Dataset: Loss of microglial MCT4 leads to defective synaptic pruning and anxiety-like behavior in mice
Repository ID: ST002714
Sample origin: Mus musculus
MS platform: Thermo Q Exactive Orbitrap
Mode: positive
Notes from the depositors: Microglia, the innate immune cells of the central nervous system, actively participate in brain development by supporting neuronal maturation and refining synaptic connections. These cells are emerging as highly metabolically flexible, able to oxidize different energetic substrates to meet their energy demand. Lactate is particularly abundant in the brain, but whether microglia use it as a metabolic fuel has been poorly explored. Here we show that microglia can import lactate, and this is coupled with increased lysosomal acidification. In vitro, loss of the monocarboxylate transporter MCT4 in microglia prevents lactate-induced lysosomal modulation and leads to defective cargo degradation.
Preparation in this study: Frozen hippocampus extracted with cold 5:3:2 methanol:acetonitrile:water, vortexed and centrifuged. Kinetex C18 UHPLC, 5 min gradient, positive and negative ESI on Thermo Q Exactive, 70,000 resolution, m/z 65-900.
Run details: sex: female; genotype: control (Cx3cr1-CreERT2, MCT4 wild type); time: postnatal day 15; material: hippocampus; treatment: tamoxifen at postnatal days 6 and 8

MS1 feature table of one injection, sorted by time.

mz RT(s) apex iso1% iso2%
123.117 88 3.7e4 - -
94.521 88 3.7e4 - -
98.961 88 3.4e4 - -
86.006 88 3.3e4 - -
164.067 88 3.2e4 - -
139.964 89 3.8e5 - -
92.522 89 3.6e5 - -
170.985 89 3.5e5 - -
287.889 89 3.0e5 - -
126.972 89 2.6e5 - -
114.972 89 2.1e5 - -
236.907 89 1.5e5 - -
220.935 89 1.2e5 - -
304.893 89 1.0e5 - -
116.972 89 9.6e4 - -
155.013 89 8.4e4 - -
140.962 89 8.3e4 - -
156.966 89 8.0e4 - -
109.101 89 7.3e4 - -
288.921 89 6.7e4 - -
168.920 89 6.0e4 - -
130.978 89 5.4e4 - -
174.999 89 5.1e4 - -
366.865 89 4.1e4 - -
339.861 89 4.0e4 - -
181.015 89 3.8e4 - -
314.850 89 3.8e4 - -
326.920 89 3.8e4 - -
172.019 89 3.7e4 - -
560.079 89 3.6e4 - -
127.972 89 3.4e4 - -
139.112 89 3.0e4 - -
129.979 89 4.4e5 - -
271.916 89 4.0e5 - -
298.877 89 1.0e5 - -
217.105 89 6.0e4 - -
110.026 89 5.6e4 - -
155.001 89 5.4e4 - -
350.058 89 3.5e4 - -
128.046 89 3.5e4 - -
